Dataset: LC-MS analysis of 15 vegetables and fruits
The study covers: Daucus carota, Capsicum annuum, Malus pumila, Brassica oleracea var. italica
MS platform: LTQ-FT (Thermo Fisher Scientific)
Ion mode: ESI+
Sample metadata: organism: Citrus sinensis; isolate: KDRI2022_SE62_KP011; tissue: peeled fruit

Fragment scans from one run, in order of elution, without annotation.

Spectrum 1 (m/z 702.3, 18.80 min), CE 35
strong (>30%): 512.0 539.9 656.5
medium (5-30%): 233.0

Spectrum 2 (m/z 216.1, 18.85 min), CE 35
strong (>30%): 198.0
medium (5-30%): 125.9

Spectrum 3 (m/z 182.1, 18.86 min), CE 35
strong (>30%): 164.9
medium (5-30%): 135.9
weak (<5%): 154.0

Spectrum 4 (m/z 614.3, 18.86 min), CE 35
strong (>30%): 443.1 485.2
medium (5-30%): 275.1 307.4 348.2 416.0 437.9 570.2 596.2
weak (<5%): 427.6 433.8 582.4

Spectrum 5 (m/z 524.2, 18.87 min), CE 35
strong (>30%): 182.0 183.1
medium (5-30%): 164.9 165.9 354.1 363.1 427.1
weak (<5%): 345.1

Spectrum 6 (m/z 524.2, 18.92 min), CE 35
strong (>30%): 182.0 183.0
medium (5-30%): 165.0 166.0 363.1
weak (<5%): 344.7 354.2 427.0

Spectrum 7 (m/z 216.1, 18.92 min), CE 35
strong (>30%): 198.0
medium (5-30%): 126.0

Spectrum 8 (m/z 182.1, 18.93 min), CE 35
strong (>30%): 164.9
medium (5-30%): 135.9

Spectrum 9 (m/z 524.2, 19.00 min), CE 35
strong (>30%): 182.0 183.1
medium (5-30%): 165.0 166.0 363.0
weak (<5%): 273.2 427.2

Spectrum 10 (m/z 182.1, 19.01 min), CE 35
strong (>30%): 164.9
medium (5-30%): 135.9
weak (<5%): 154.0

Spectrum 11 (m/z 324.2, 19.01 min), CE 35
strong (>30%): 268.1
weak (<5%): 212.1

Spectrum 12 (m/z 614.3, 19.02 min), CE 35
strong (>30%): 485.2
medium (5-30%): 200.9 248.1 269.8 354.9 392.2 411.4 443.2 539.1 612.4
weak (<5%): 198.9 455.3 522.9 597.5

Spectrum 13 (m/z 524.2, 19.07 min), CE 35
strong (>30%): 182.0
medium (5-30%): 164.9

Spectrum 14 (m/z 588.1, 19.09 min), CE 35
strong (>30%): 409.1 427.0
medium (5-30%): 277.0 306.9 336.9 366.9 391.1 397.0 571.0
weak (<5%): 319.0 425.9 545.3

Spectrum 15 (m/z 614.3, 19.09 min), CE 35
strong (>30%): 443.3 485.3 539.4
medium (5-30%): 332.0 380.9 411.2 437.1 438.9 467.3
weak (<5%): 305.6 597.2

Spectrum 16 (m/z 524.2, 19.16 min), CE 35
strong (>30%): 182.0
medium (5-30%): 165.0
weak (<5%): 361.7

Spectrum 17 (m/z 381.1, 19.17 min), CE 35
strong (>30%): 201.0 219.0 290.6 363.2
medium (5-30%): 186.0 202.1 217.9 254.3 260.9 278.7 300.1 303.3 308.5 321.0 322.1 332.8 334.9 345.1 362.1
weak (<5%): 144.1 234.7 336.1

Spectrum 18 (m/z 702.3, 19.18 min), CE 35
strong (>30%): 195.0 378.0 540.4 566.3 666.3
medium (5-30%): 207.3 468.3 656.1

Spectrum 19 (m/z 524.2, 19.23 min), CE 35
strong (>30%): 182.0
medium (5-30%): 165.0

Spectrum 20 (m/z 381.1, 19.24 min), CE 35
strong (>30%): 200.9 219.0 363.1
medium (5-30%): 202.1 252.6 261.0 281.2 290.9 320.8 335.1 337.0 362.4
weak (<5%): 174.9 187.3 189.0 230.0 264.8 275.0 339.6 345.3 353.4 357.2

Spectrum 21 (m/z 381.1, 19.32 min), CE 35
strong (>30%): 200.9 219.0 363.1
medium (5-30%): 177.2 202.2 218.3 261.0 290.3 320.9 335.3 337.0 339.9 345.0 353.1 362.4
weak (<5%): 156.1 216.8 233.0 274.8 289.2 291.0 306.4

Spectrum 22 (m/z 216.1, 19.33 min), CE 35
strong (>30%): 198.0
medium (5-30%): 125.9

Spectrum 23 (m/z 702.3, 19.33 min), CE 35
strong (>30%): 521.8 684.3
medium (5-30%): 431.1 527.9

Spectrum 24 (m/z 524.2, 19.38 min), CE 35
strong (>30%): 182.1 183.1
medium (5-30%): 165.0 166.0 354.2
weak (<5%): 344.8 363.2

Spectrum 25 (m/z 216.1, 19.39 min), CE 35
strong (>30%): 198.1
medium (5-30%): 126.0

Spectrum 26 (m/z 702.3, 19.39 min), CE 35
strong (>30%): 419.4 423.2 497.0 594.1 685.5
medium (5-30%): 227.0 437.5

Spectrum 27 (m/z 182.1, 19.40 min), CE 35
strong (>30%): 164.9
medium (5-30%): 136.0
weak (<5%): 154.1

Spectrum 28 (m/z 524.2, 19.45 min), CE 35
strong (>30%): 182.0 183.1
medium (5-30%): 165.0 166.0 354.2
weak (<5%): 363.1

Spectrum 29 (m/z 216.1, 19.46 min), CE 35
strong (>30%): 198.0
medium (5-30%): 126.0

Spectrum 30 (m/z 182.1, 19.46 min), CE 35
strong (>30%): 164.9
medium (5-30%): 135.9
weak (<5%): 154.1
